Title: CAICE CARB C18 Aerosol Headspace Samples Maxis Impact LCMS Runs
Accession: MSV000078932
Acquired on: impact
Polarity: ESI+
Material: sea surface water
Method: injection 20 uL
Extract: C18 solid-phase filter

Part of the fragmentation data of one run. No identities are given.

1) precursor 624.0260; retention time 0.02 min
abundant | 622.0297
less abundant | 540.0058
low abundance | 624.0333 558.0146 541.0097 477.9907 475.9920 455.9873 413.9755 393.9716

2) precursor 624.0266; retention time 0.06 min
abundant | 622.0290
less abundant | 540.0052
low abundance | 624.0314 558.0140 477.9907 475.9921 455.9898 415.9714 413.9740 393.9698

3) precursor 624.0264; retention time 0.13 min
abundant | 622.0293
less abundant | 540.0051
low abundance | 624.0312 558.0140 541.0104 477.9875 475.9930 455.9883 413.9736 393.9712

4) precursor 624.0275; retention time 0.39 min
abundant | 622.0283
less abundant | 540.0038
low abundance | 624.0308 558.0128 541.0093 477.9874 475.9953 455.9857 413.9778 393.9702

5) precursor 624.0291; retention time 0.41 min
abundant | 622.0283
less abundant | 540.0057
low abundance | 624.0353 558.0140 541.0065 477.9890 475.9916 455.9864 413.9769 393.9713

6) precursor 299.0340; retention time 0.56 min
abundant | 208.9902 198.9938
less abundant | 210.9891 209.9921 200.9887 180.9868
low abundance | 179.1528 161.0210 153.1436 130.9988

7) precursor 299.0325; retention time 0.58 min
abundant | 208.9908 198.9941
less abundant | 210.9857 209.9936 200.9940
low abundance | 282.2020 208.7951 199.9937 180.9840 99.8722

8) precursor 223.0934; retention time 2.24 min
abundant | 145.0759
less abundant | 146.0795 119.0573 95.0800
low abundance | 223.0940 118.0635 53.9023

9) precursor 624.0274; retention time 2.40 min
abundant | 622.0295
less abundant | 540.0062
low abundance | 624.0325 558.0158 477.9879 475.9922 455.9861 415.9723 393.9712 331.9579

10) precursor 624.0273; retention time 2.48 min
abundant | 622.0287
less abundant | 540.0038
low abundance | 624.0306 558.0157 541.0107 477.9898 475.9941 455.9847 415.9733 393.9711

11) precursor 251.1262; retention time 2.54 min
abundant | 231.1531 214.1445 213.1411 183.0943 145.0784 131.0614
less abundant | 170.0868 157.0787 146.0779 132.0668

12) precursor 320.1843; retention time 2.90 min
abundant | 291.1609
less abundant | 292.1645 248.1077
low abundance | 303.1649 275.1386 274.1343 265.1427 255.1471 249.1086 211.0946

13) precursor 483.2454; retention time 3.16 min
abundant | 273.1597 255.1503
less abundant | 256.1476 248.9675 213.1371 213.1013 211.0966 145.0774 132.0684 122.0507

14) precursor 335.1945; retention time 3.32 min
abundant | 335.1978 243.1502
less abundant | 305.1449 244.1495 236.1056 227.1637 217.1436 215.1564 132.0716 131.0607

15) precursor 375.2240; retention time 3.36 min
abundant | 357.2188 339.2067
less abundant | 359.2256 358.2240 340.2134 236.1035 229.1380 207.1419 201.1022 145.0765

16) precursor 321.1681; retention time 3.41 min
abundant | 236.1066
less abundant | 308.1253 303.1572 237.1144 235.0978 234.0872 221.0806 211.0901
low abundance | 291.1606 183.0930

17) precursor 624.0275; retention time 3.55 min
abundant | 622.0289
less abundant | 540.0056
low abundance | 624.0309 558.0172 477.9873 475.9954 455.9859 413.9743 393.9710 331.9536

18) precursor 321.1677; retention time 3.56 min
abundant | 303.1641 291.1602
less abundant | 302.1494 292.1670 274.1316 248.1081 247.0934 246.1042 236.1096 211.1021

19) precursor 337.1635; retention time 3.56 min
abundant | 337.1658 236.1062
less abundant | 323.1429 322.1441 276.1552 247.1042 237.1098 235.0984 221.0843 185.1021

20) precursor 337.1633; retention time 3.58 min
abundant | 337.1667 250.1236 236.1059 235.0993
less abundant | 322.1380 308.1292 237.1134 234.0881 222.0870 221.0855

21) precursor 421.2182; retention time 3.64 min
abundant | 421.2242 236.1071 211.1014
less abundant | 319.1903 261.1187 234.0890 212.0994 211.1346 173.1121 104.9919

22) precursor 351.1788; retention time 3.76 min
abundant | 351.1818 236.1065
less abundant | 349.1773 337.1751 336.1592 303.1629 237.1095 235.1014 234.8858 221.0864

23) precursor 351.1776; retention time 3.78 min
abundant | 351.1814 236.1053 235.0982
less abundant | 349.1681 333.1779 303.1589 290.1579 237.1147 234.0941 221.0822

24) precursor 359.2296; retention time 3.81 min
abundant | 341.2221 323.2144 145.0770
less abundant | 357.2122 324.2177 198.1174 185.1008 133.0776 132.0732 131.0633

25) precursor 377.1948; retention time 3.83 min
abundant | 377.1966 263.1281 236.1077
less abundant | 348.1612 252.1297 251.1272 250.1247 237.1132 235.1026 127.1111

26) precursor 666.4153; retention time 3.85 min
abundant | 622.0247
less abundant | 502.8197 452.8281 365.1468 309.1808 298.9727 261.1445 260.9421 205.1250 133.0821

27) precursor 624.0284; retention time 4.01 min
abundant | 622.0302
less abundant | 540.0051
low abundance | 624.0269 558.0144 541.0037 477.9899 475.9956 455.9853 413.9753 393.9706

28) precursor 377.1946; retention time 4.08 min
abundant | 377.1963 236.1063
less abundant | 249.1190 237.1111 235.0997 209.0975
low abundance | 362.1739 210.1022 199.9969 102.0823

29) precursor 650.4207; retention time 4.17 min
abundant | 622.0263
less abundant | 623.0292 540.0066
low abundance | 621.9091 579.0505 558.0245 557.8521 455.9835 393.9686 147.1029

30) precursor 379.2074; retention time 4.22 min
abundant | 236.1064
less abundant | 365.1902 342.2737 304.1666 238.1255 237.1106 235.1002 159.0866 145.1329 137.0602
